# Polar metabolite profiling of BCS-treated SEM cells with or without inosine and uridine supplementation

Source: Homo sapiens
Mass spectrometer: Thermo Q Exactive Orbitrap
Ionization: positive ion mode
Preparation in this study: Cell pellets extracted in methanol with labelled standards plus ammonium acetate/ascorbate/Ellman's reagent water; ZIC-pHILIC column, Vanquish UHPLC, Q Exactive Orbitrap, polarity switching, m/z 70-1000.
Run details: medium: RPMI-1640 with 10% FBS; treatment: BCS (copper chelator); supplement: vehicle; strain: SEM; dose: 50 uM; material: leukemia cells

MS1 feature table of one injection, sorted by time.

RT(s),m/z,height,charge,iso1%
603,683.069,6.9e4,-,-
604,363.092,4.6e5,-,-
604,441.066,4.4e5,-,-
604,335.058,3.9e5,-,-
604,201.039,2.5e5,-,-
604,458.022,2.0e5,-,-
604,225.039,1.5e5,-,-
604,97.028,1.4e5,-,-
604,345.081,1.3e5,-,-
604,173.044,1.2e5,-,-
604,379.086,1.1e5,-,-
604,334.076,9.1e4,-,-
604,611.025,8.6e4,-,-
604,257.029,7.5e4,-,-
606,462.992,2.0e5,-,-
606,446.022,2.0e5,-,-
606,274.055,1.8e5,-,-
606,356.082,1.5e5,-,-
606,183.029,8.0e4,-,-
606,111.008,6.0e4,-,-
607,261.060,5.5e5,-,-
607,529.989,1.7e5,-,-
607,291.032,1.1e5,-,-
607,265.055,1.0e5,-,-
607,310.310,7.6e4,-,-
607,403.117,7.4e4,-,-
607,207.061,7.0e4,-,-
608,476.033,2.5e5,-,-
608,330.103,2.2e5,-,-
608,191.019,2.1e5,-,-
608,155.034,1.4e5,-,-
608,567.061,1.2e5,-,-
608,424.108,1.0e5,-,-
608,350.326,8.4e4,-,-
608,124.024,7.2e4,-,-
608,426.090,6.6e4,-,-
609,246.985,6.8e5,-,-
609,295.065,2.3e5,-,-
609,337.171,1.9e5,-,-
609,200.040,1.5e5,-,-
609,157.013,7.7e4,-,-
610,438.095,1.1e5,-,-
610,310.076,1.1e5,-,-
610,745.992,7.9e4,-,-
610,130.123,7.7e4,-,-
611,293.097,8.5e5,-,-
611,213.098,8.4e5,1,11
611,304.066,8.3e5,-,-
611,250.092,8.0e5,-,-
611,368.082,7.6e5,-,-
611,213.087,7.5e5,-,-
611,276.071,7.0e5,-,-
611,442.037,6.7e5,-,-
611,422.035,6.2e5,-,-
611,340.087,6.2e5,-,-
611,185.092,5.8e5,-,-
611,214.091,5.5e5,-,-
611,339.103,5.4e5,-,-
611,191.066,5.2e5,-,-
611,295.113,5.1e5,-,-
611,366.066,5.0e5,-,-
611,445.977,4.9e5,-,-
611,333.085,4.0e5,-,-
611,167.082,3.7e5,-,-
611,347.072,3.7e5,-,-
611,242.066,3.6e5,-,-
611,214.071,3.5e5,-,-
611,410.073,3.5e5,-,-
611,426.068,3.1e5,-,-
611,258.060,2.9e5,-,-
611,444.079,2.7e5,-,-
611,350.071,2.7e5,-,-
611,306.081,2.6e5,-,-
611,184.082,2.5e5,-,-
611,364.097,2.5e5,-,-
611,204.087,2.3e5,-,-
611,212.164,2.3e5,-,-
611,348.055,2.2e5,-,-
611,405.114,2.2e5,-,-
611,452.103,1.8e5,-,-
611,125.071,1.8e5,-,-
611,286.076,1.8e5,-,-
611,398.073,1.7e5,-,-
611,129.066,1.7e5,-,-
611,141.066,1.5e5,-,-
611,196.060,1.5e5,-,-
611,338.071,1.2e5,-,-
611,283.175,1.2e5,-,-
611,211.064,1.1e5,-,-
611,436.108,1.1e5,-,-
611,176.038,1.1e5,-,-
611,280.162,1.1e5,-,-
611,155.045,1.0e5,-,-
611,182.081,9.8e4,-,-
611,292.066,9.2e4,-,-
611,186.124,9.2e4,-,-
611,215.066,8.6e4,-,-
611,95.060,8.2e4,-,-
611,176.055,8.2e4,-,-
611,280.101,8.1e4,-,-
